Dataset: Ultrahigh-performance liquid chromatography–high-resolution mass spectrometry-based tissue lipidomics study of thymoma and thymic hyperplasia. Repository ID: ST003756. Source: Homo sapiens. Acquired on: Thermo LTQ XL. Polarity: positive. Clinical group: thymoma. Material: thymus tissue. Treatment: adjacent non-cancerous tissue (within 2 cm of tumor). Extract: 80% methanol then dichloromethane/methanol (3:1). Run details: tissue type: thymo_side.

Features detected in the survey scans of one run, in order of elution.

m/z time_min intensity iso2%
385.343 11.97 5.4e3 -
787.616 12.02 3.7e3 -
788.640 12.02 3.2e3 -
115.123 12.04 2.1e4 -
147.055 12.04 3.3e3 -
761.651 12.06 6.7e3 -
157.134 12.06 4.7e3 -
688.585 12.06 3.3e3 -
444.398 12.09 4.5e3 -
139.050 12.11 4.1e3 -
139.123 12.11 3.8e3 -
848.651 12.11 3.6e3 -
152.071 12.13 6.0e3 -
200.022 12.13 5.4e3 -
119.089 12.13 3.4e3 -
152.947 12.13 3.1e3 -
294.982 12.14 3.4e3 -
113.107 12.20 2.9e4 -
746.604 12.20 7.7e3 -
813.684 12.20 4.7e3 -
338.326 12.20 3.8e3 -
111.091 12.21 2.1e4 -
384.337 12.21 9.1e3 -
437.344 12.21 8.0e3 -
429.392 12.21 7.4e3 -
157.133 12.21 4.6e3 -
453.387 12.21 3.4e3 -
782.594 12.23 7.3e3 -
429.457 12.23 4.3e3 -
429.367 12.23 3.9e3 -
747.607 12.25 4.7e3 -
115.086 12.25 3.2e3 -
384.337 12.27 1.0e4 -
213.005 12.27 5.0e3 -
200.027 12.27 4.9e3 -
114.091 12.28 8.2e3 -
385.340 12.28 4.7e3 -
814.687 12.28 3.6e3 -
430.397 12.28 3.2e3 -
265.144 12.28 3.1e3 -
198.150 12.30 8.5e3 -
429.430 12.30 3.5e3 -
704.581 12.30 3.2e3 -
125.986 12.32 3.4e4 -
761.218 12.32 1.4e4 16
172.064 12.32 3.8e3 -
273.254 12.34 1.2e4 -
429.452 12.34 3.7e3 -
312.362 12.35 3.3e3 -
774.654 12.37 6.4e3 -
200.022 12.37 5.6e3 -
383.399 12.37 4.1e3 -
732.612 12.37 3.2e3 -
189.102 12.39 3.5e4 -
109.076 12.39 7.1e3 -
193.974 12.39 4.2e3 -
831.694 12.41 4.9e3 -
137.046 12.42 1.6e4 -
773.651 12.42 1.3e4 -
429.367 12.42 3.3e3 -
198.147 12.44 8.1e3 -
761.231 12.44 4.7e3 -
384.336 12.46 9.9e3 -
429.378 12.46 4.3e3 -
124.039 12.46 3.2e3 -
198.143 12.48 7.8e3 -
146.117 12.48 3.4e3 -
200.024 12.49 5.4e3 -
286.927 12.49 4.2e3 -
130.159 12.51 2.9e4 -
157.134 12.53 5.1e3 -
236.113 12.53 4.3e3 -
131.118 12.53 3.5e3 -
256.264 12.55 3.8e3 -
105.069 12.56 3.2e3 -
384.337 12.60 1.2e4 -
160.181 12.60 3.8e3 -
312.017 12.60 3.3e3 -
436.342 12.62 4.0e4 -
145.017 12.62 4.0e3 -
802.631 12.62 3.7e3 -
338.330 12.63 6.4e3 -
171.992 12.63 4.4e3 -
200.027 12.63 4.2e3 -
125.107 12.65 2.7e4 -
384.373 12.65 5.0e3 -
194.118 12.67 5.4e3 -
384.364 12.67 5.3e3 -
429.425 12.67 4.4e3 -
113.071 12.67 3.5e3 -
748.621 12.69 3.0e4 -
799.667 12.69 1.2e4 -
850.667 12.69 7.9e3 -
200.024 12.69 5.9e3 -
111.055 12.69 4.7e3 -
272.223 12.69 4.2e3 -
231.117 12.69 4.2e3 -
800.084 12.69 3.4e3 -
123.091 12.77 5.3e3 -
586.539 12.79 4.4e3 -
851.670 12.79 4.2e3 -
110.060 12.81 6.3e3 -
273.494 12.81 3.6e3 -
385.364 12.83 4.1e3 -
662.571 12.86 2.0e4 8
151.035 12.86 1.1e4 -
690.602 12.88 6.2e3 -
429.416 12.90 1.3e4 -
782.606 12.90 5.4e3 -
966.318 12.90 3.4e3 -
494.528 12.93 1.1e4 -
633.484 12.93 8.4e3 -
824.651 12.93 8.2e3 -
640.587 12.95 4.5e4 -
617.510 12.95 1.6e4 -
384.371 12.97 5.2e3 -
798.635 12.97 4.4e3 -
775.639 12.99 8.3e3 -
384.337 13.00 1.8e4 -
429.394 13.00 1.1e4 -
429.394 13.00 1.1e4 -
339.330 13.00 3.2e3 -
825.655 13.02 4.7e3 -
339.336 13.02 3.5e3 -
429.366 13.02 3.3e3 -
338.332 13.04 7.8e3 -
384.366 13.04 6.0e3 -
385.360 13.04 4.5e3 -
429.480 13.04 4.1e3 -
429.382 13.04 4.0e3 -
430.421 13.04 3.6e3 -
800.073 13.04 3.2e3 -
774.636 13.07 1.4e4 -
198.148 13.07 8.6e3 -
659.500 13.07 6.3e3 -
195.123 13.07 5.8e3 -
806.604 13.07 4.1e3 -
415.390 13.07 3.8e3 -
666.603 13.09 3.5e4 6
876.683 13.09 1.2e4 -
643.526 13.09 9.7e3 -
200.019 13.09 5.4e3 -
160.181 13.12 3.6e3 -
660.503 13.12 3.4e3 -
704.558 13.16 6.4e3 -
877.686 13.16 6.1e3 -
782.593 13.16 3.6e3 -
780.589 13.18 3.7e4 -
172.133 13.18 7.2e3 -
151.061 13.18 4.8e3 -
429.430 13.18 3.8e3 -
158.118 13.18 3.2e3 -
429.366 13.19 4.3e3 -
180.102 13.21 5.1e3 -
200.020 13.23 5.6e3 -
429.376 13.23 4.0e3 -
781.592 13.25 1.3e4 -
429.422 13.28 7.9e3 -
172.153 13.30 5.9e3 -
384.377 13.32 3.8e3 -
623.644 13.35 1.5e4 -
624.647 13.40 6.2e3 -
1108.771 13.40 4.6e3 -
144.066 13.40 3.2e3 -
429.393 13.44 9.5e3 -
826.669 13.44 3.5e3 -
384.934 13.46 4.1e3 -
200.020 13.47 7.1e3 -
384.370 13.51 5.2e3 -
664.586 13.53 9.0e3 -
429.367 13.53 4.0e3 -
692.617 13.53 3.7e3 -
102.126 13.56 1.1e4 -
667.605 13.58 7.1e3 -
157.134 13.58 4.9e3 -
117.138 13.60 3.3e3 -
198.148 13.61 9.7e3 -
171.992 13.61 6.4e3 -
338.327 13.61 5.3e3 -
665.590 13.61 4.2e3 -
270.207 13.61 3.4e3 -
385.363 13.61 3.2e3 -
125.071 13.63 5.8e3 -
460.268 13.63 5.7e3 -
152.071 13.65 6.2e3 -
643.526 13.65 5.7e3 -
429.506 13.65 4.0e3 -
198.150 13.67 9.9e3 -
200.016 13.67 5.1e3 -
429.394 13.68 1.3e4 -
161.071 13.68 5.3e3 -
385.359 13.68 5.0e3 -
800.652 13.68 4.5e3 -
174.055 13.68 4.4e3 -
229.200 13.68 4.1e3 -
641.591 13.68 3.3e3 -
256.176 13.70 4.2e3 -
198.153 13.74 8.3e3 -
630.617 13.74 6.1e3 -
384.335 13.75 1.4e4 -
